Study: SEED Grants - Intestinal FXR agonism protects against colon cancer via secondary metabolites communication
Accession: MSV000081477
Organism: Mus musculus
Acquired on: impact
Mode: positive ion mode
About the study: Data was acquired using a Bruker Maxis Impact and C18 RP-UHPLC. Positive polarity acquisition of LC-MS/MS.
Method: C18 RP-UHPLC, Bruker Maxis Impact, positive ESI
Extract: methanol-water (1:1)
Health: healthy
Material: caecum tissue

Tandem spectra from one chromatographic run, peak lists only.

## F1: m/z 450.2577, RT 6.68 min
450.2589:999
432.2582:72
428.9391:39
414.3020:57
401.2986:49
395.6736:50
387.2629:206
386.2595:794
384.0052:45
379.3079:90
371.2826:71
359.2365:107
333.1881:65
316.1795:42
302.1990:45
302.1674:93
287.1096:46
276.2627:37
267.1189:37
262.1410:42
255.2096:37
247.9849:38
218.0878:51
211.1237:37
208.0896:59
189.0204:53
188.0330:348
178.1205:53
166.0473:44
160.1210:75
152.9937:52
152.0343:103
137.0596:77
121.1015:56
109.0407:42
106.0745:45

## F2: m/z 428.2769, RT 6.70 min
409.3399:21
367.1553:21
365.2827:226
364.2791:999
355.2219:22
319.2807:58
318.2728:306
291.2485:28
290.2457:55
271.2013:70
253.1904:71
247.2049:20
243.2071:30
201.1629:24
189.1617:20
180.1355:27
175.1428:29
171.1156:21
167.0526:26
166.0505:334
163.1093:31
161.1310:26
159.1130:34
156.0652:22
150.0281:22
149.1268:25
149.0770:33
149.0523:33
149.0240:163
147.1116:27
135.1133:33
123.0778:20
120.0766:28
105.0721:38
102.0519:58
95.0856:89

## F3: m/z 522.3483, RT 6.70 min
522.3452:134
504.3349:59
421.3033:25
339.2850:58
185.0751:77
184.0700:999
124.9983:82
109.1030:29
104.1063:175

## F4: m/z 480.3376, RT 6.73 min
480.3354:312
477.3147:24
367.1993:21
317.2046:27
310.2996:21
274.0779:21
258.0370:26
242.1062:21
241.0988:22
240.0960:220
224.1024:28
212.1304:29
211.1285:40
197.1148:158
196.1102:42
195.0236:22
185.0730:78
184.0714:999
183.1080:27
182.0892:22
181.0242:128
166.0585:22
151.0154:20
143.0102:31
124.9986:363
104.1059:355
86.0963:110

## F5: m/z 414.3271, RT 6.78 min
397.2992:130
354.2924:99
353.2984:64
352.2869:75
335.1917:69
331.2631:73
325.2707:66
299.1319:73
265.2163:75
259.0475:75
256.2574:163
242.9517:68
239.2300:108
219.0385:68
215.1787:71
197.0576:77
177.0863:64
163.0739:81
162.1207:62
161.1306:70
161.0741:69
160.0766:137
159.0745:999
149.1296:72
135.1185:68
118.0916:62
118.0734:69
116.0932:98
116.0694:205
115.0836:94
114.0680:155
114.0538:208
113.0702:980
112.0678:75
109.0996:104
95.0842:139

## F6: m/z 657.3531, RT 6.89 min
384.2485:30
359.2603:30
331.9709:28
329.2312:31
319.0623:25
317.0585:247
299.9144:26
299.0486:79
282.0422:33
281.0407:293
264.0325:47
263.0292:44
245.0357:30
243.0258:313
225.0128:218
211.0315:30
209.0015:29
208.0081:115
207.0019:999
188.0277:28
183.0004:115
173.0191:347
171.0025:105
165.0819:32
158.0527:27
155.0083:182
149.0312:31
140.9888:32
136.9977:28
127.0366:164
116.9932:33
109.0281:393
101.0201:29
98.9844:428
87.0455:27
85.0343:25

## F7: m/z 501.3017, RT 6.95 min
501.3028:235
486.2805:23
212.1340:199
211.1311:999
210.1242:81
198.1171:86
197.1153:696
196.1092:82
194.1133:20

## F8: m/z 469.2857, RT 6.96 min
425.3401:48
411.2025:30
407.3283:32
394.3607:26
377.2489:29
307.3015:35
285.2210:32
269.0722:30
265.0429:27
260.1953:28
229.0483:85
197.1147:88
195.0709:27
193.1644:25
191.0379:27
189.0974:29
183.0999:101
181.9617:29
175.1537:43
173.0210:87
166.0781:37
155.0092:999
152.0755:65
146.0001:33
145.0976:26
140.0672:55
137.0000:31
135.0771:29
134.0611:25
133.1030:32
129.9608:26
125.0561:28
116.0674:30
115.0772:35
108.0771:29
98.9838:300

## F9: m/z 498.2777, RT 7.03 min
498.2782:304
483.2556:21
212.1344:178
211.1306:999
210.1246:38
198.1185:72
197.1153:438
196.1088:29

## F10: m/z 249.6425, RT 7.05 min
212.1369:32
211.1310:109
198.1184:168
197.1151:999
196.1082:75
183.0999:30
182.0926:42
177.0746:45
146.0575:41

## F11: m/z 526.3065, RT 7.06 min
421.2595:51
355.2889:29
354.2945:128
343.3040:47
342.3026:171
341.2986:999
308.2850:27
285.2726:26
280.2865:22
185.0744:34
184.0703:348
173.0196:107
155.0096:125
123.1166:36
106.0480:39
98.9826:96
95.0839:30

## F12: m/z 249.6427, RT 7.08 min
212.1372:36
211.1299:115
198.1185:151
197.1152:999
196.1089:116
183.0999:28
182.0925:58
177.0755:34
146.0575:47

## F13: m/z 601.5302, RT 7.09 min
284.2596:153
283.2585:812
266.2521:172
265.2476:999
248.2414:170
247.2381:788
227.1923:50
223.2047:83
213.1804:90
211.1334:58
209.1867:140
199.1662:72
195.1702:158
191.1758:197
185.1503:130
181.1555:189
177.1624:148
171.1359:129
167.1393:209
165.1599:63
163.1459:208
157.1195:120
153.1242:170
149.1306:283
143.1065:71
139.1096:214
135.1159:161
129.0933:79
125.0951:177
123.1161:73
121.1007:106
111.1147:111
111.0805:87
109.0985:75
107.0854:53
95.0842:99

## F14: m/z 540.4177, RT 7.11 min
540.4183:215
366.3308:44
342.3194:42
341.3184:267
340.3153:999
300.2871:40
284.2638:82
283.2586:383
211.1309:26
123.1147:91
102.0908:88

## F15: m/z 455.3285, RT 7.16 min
455.3278:999
436.3088:7
381.3221:5
379.2518:5
364.2827:8
363.2820:27
323.2283:5
273.1804:5
245.1528:7
209.0542:6
203.1767:6
199.1308:7
189.1302:8
183.1008:19
182.0954:10
181.9648:6
177.1634:8
171.1114:8
163.1413:6
157.0804:6
149.1305:7
115.0357:141
95.1064:6

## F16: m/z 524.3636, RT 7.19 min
524.3644:106
506.3531:38
341.2984:40
258.1066:21
185.0736:80
184.0710:999
124.9993:42
104.1066:168

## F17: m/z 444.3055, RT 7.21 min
263.2344:22
183.0799:39
182.0789:382
166.0559:72
165.0526:820
147.0424:116
137.0781:107
136.0741:999
124.0454:29
123.0430:206
119.0482:128
95.0849:27
91.0550:45
81.0708:25

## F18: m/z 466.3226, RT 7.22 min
448.3096:44
392.2886:42
313.3208:59
312.3222:243
296.3180:21
295.3154:166
294.3119:999
204.0594:24
165.0542:26
155.0112:32
136.0741:39
98.9820:22

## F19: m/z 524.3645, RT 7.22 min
524.3630:108
521.3371:47
506.3481:62
481.3535:37
467.3427:51
433.0633:37
417.2583:44
394.3247:46
388.9043:42
358.1595:41
355.3257:37
342.3163:50
341.3031:162
307.2893:44
293.1360:57
289.2176:42
275.1965:41
262.1423:38
258.1094:56
251.1658:52
229.1357:45
216.1570:50
208.1386:42
200.9820:40
185.0751:71
184.9537:54
184.1931:40
184.0708:999
169.2142:49
166.9830:40
143.0809:42
123.1152:40
119.9519:40
105.1097:47
104.1079:134
86.0943:43

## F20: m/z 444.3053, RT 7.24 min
183.0854:36
182.0789:318
166.0556:34
165.0527:760
147.0435:152
137.0775:84
136.0741:999
123.0431:188
119.0481:169
91.0545:30

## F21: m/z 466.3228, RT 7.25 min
466.3268:74
450.2569:30
448.3081:58
373.2155:31
361.8063:32
312.3232:188
295.3164:149
294.3688:32
294.3098:999
294.1762:33
256.0449:35
229.0218:26
206.2025:35
191.1765:37
183.9642:30
182.0758:39
178.9575:31
177.0271:27
170.9915:27
165.0538:41
159.1171:32
155.0078:66
148.1190:42
147.0695:25
147.0357:27
137.0955:30
136.0755:94
135.1147:50
133.0965:46
123.0465:31
115.0711:32
98.9845:29
97.1055:32
91.0542:30
89.0389:25
85.0725:31

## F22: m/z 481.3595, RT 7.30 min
481.3589:999
442.3733:28
441.3615:62
424.3621:45
423.3567:98
405.3446:25
287.2303:29
275.2322:32
257.2274:44
247.2030:76
235.1971:26
233.1846:83
229.1926:47
221.1863:53
219.1685:39
217.1976:28
215.1776:45
207.1718:42
203.1756:117
201.1583:44
199.1437:32
197.1168:27
191.1755:50
189.1610:43
177.1631:36
175.1482:67
173.1267:30
163.1454:106
161.1309:60
159.1150:57
149.1321:54
137.1313:28
135.1130:51
133.1006:53
109.1018:39
107.0830:28

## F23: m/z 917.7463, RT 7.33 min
443.3723:49
442.3703:353
441.3664:999
425.3635:51
424.3600:269
423.3578:827
411.3567:49
405.3472:102
383.3235:104
365.3178:46
275.2357:48
261.2140:40
257.2234:39
247.2033:195
243.2053:41
233.1870:129
229.1934:75
221.1861:170
219.1705:142
217.1929:164
215.1764:144
207.1723:89
203.1760:250
201.1608:82
195.1709:68
193.1544:55
189.1634:104
187.1443:50
177.1612:83
163.1451:116
161.1295:81
149.1301:76
147.1160:51
135.1144:71
109.1001:41
95.0862:43

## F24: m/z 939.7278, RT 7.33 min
500.3727:22
499.3712:102
483.3651:41
482.3608:312
481.3586:999
201.1239:21

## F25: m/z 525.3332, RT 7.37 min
525.3305:999
483.3837:33
482.3628:32
481.3700:23
443.2845:20
441.3213:21
387.2530:21
353.2957:21
339.1476:18
337.1049:21
331.0399:19
328.2599:19
311.1427:21
310.2819:19
308.1794:28
298.0648:36
275.0789:23
242.1979:20
228.9886:18
228.1750:19
224.0804:19
218.1650:20
216.0226:20
213.1335:23
199.0820:23
197.1146:25
190.1133:22
185.1201:25
184.0690:39
181.9501:24
176.0353:25
141.1578:22
136.0540:25
112.9896:21
104.1053:18
96.1137:23

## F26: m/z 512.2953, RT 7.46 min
512.2952:186
497.2837:24
483.2615:26
355.1583:23
342.2986:50
341.3017:408
292.2619:21
267.2627:21
239.8985:26
225.1441:34
222.9753:20
212.1350:145
211.1306:999
210.1240:89
205.1055:44
198.1142:31
197.1154:264
184.0712:65
155.0099:72
137.0435:27
126.0095:22
121.0677:26
98.9841:39

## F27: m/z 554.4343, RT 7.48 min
554.4327:147
367.3338:20
366.3311:54
342.3225:29
341.3189:254
340.3163:999
300.2826:22
284.2630:90
283.2597:329
123.1143:70
115.0386:56
102.0922:56

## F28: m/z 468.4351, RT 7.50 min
468.4350:374
466.3305:22
412.3662:43
409.3276:29
370.3543:68
369.3538:217
368.3495:999
343.3003:27
329.3172:23
328.3176:304
312.2954:102
312.2653:20
311.2909:613
197.1209:40
183.1000:44
123.1137:21
123.0667:20
102.0901:112
93.0722:24

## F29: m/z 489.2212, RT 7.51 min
487.3288:43
429.3664:36
381.3047:25
347.1946:31
341.1743:34
271.0231:26
250.2016:32
249.1076:170
247.0917:26
238.9156:30
228.0480:27
226.0544:32
223.0581:32
219.0249:28
210.0745:27
197.1283:54
196.1133:42
187.1505:26
183.0998:55
179.0850:40
167.1005:25
157.0002:24
137.0098:58
136.1195:29
130.0565:27
129.0535:39
121.0644:89
119.0488:289
118.9963:27
112.0454:29
111.0426:53
110.0737:29
106.0740:44
105.0688:999
103.0511:43
83.0491:37

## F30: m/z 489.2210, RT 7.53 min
487.3601:28
341.1651:22
317.1763:21
250.1117:28
249.1095:112
211.1294:53
198.1205:28
197.1174:65
185.1300:22
182.0956:26
129.0535:25
121.0612:35
119.0492:84
111.0426:60
106.0733:115
105.1239:34
105.0984:46
105.0694:999
103.0557:72
85.0270:26

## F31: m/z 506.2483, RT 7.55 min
490.2226:34
489.2187:30
466.3336:49
465.3211:41
461.2956:24
374.0318:22
369.1714:34
250.1141:31
249.1085:257
247.0933:23
223.0340:21
197.0920:24
193.0820:30
186.0938:20
185.0936:39
177.1075:20
174.0989:23
170.0684:26
165.0920:21
151.9892:21
145.1039:30
129.0542:34
121.0639:175
120.0517:23
119.0482:218
111.0414:58
106.0714:69
105.0691:999
104.0593:24
103.0532:24
99.0438:29

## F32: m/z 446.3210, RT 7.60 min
183.0816:28
182.0796:382
177.0904:26
166.0536:72
165.0528:844
151.0717:26
148.0455:22
147.0419:118
137.0773:45
136.0741:999
123.0427:221
120.0525:31
119.0475:120
109.1006:26
95.0475:20

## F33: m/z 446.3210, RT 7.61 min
430.3371:47
205.1196:24
191.1019:35
189.0864:24
183.0817:68
182.1087:31
182.0784:295
177.0862:37
166.0553:66
165.0526:665
151.0745:138
147.0420:150
137.0783:95
136.0740:999
123.0436:270
121.0995:45
120.0540:23
119.0493:118
91.0551:27

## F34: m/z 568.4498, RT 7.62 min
568.4496:249
498.2491:20
395.3636:26
394.3618:75
370.3506:32
369.3536:265
368.4064:29
368.3470:999
328.3125:27
312.2880:79
311.2906:360
124.1178:41
123.1150:144
102.0895:85
101.0231:40
84.0834:22

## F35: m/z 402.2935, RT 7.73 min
402.2931:244
329.1964:40
311.1847:35
166.0831:300
149.0587:107
148.9625:21
140.0685:25
133.1028:28
131.0483:21
121.0836:80
120.0795:999
103.0540:37
93.0723:27

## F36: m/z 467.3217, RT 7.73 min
449.3163:29
423.7530:26
371.9554:29
369.8662:27
345.2040:24
329.1883:22
319.2607:28
278.2807:23
278.1684:33
245.0801:26
237.9752:31
220.1405:28
211.1297:30
211.0579:30
205.0964:74
189.0744:59
188.1316:24
188.0683:999
187.0803:24
183.0844:25
176.0237:23
175.1507:28
170.1224:25
162.9729:23
160.0772:44
159.0912:287
156.0484:22
147.0645:41
146.0585:117
144.0780:29
133.1154:24
132.0765:37
130.9950:32
122.1043:23
118.0795:33
81.0329:25

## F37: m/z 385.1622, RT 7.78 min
367.1911:194
311.2903:213
235.0235:273
227.0157:204
225.0171:261
223.0234:298
215.0208:208
211.0226:240
209.0084:710
205.0116:375
201.0049:278
191.0320:209
190.9969:581
189.0025:693
186.9876:220
185.0115:238
181.0116:258
177.0182:467
174.9882:446
170.9927:493
168.9780:259
166.9993:891
163.0016:390
161.0091:216
158.9937:294
157.0109:249
155.9874:248
155.0016:266
154.9639:266
153.9916:296
148.9887:264
142.9982:295
142.9784:327
140.9820:999
130.9985:313
128.9822:209

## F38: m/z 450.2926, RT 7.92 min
450.2927:999
379.1869:13
361.2015:7
338.2051:10
337.2037:9
336.2963:7
319.1838:10
303.2255:27
284.2371:10
242.0711:8
216.0621:8
204.1778:11
203.1763:11
189.0888:9
189.0678:16
188.0659:221
185.1336:11
175.1473:14
171.1226:11
166.0856:60
161.0964:10
157.0982:13
145.0980:8
143.0832:16
142.0622:21
133.0989:27
131.0500:20
121.0848:12
120.1016:9
120.0793:138
119.0822:10
107.0833:11
105.0698:20
103.0598:11
93.0722:13
77.0373:7

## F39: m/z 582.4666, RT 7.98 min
582.4648:211
450.4217:25
394.3625:46
370.3500:30
369.3492:209
368.3477:999
312.2924:85
311.2915:296
211.1312:70
123.1154:107
115.0364:23
102.0902:79

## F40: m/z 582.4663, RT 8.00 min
582.4635:149
450.4262:22
394.3608:97
370.3500:47
369.3484:256
368.3468:999
368.2916:24
337.1915:21
312.2922:32
311.2883:389
297.1133:21
255.1507:21
197.1156:21
128.1008:21
123.1149:43
102.0920:56
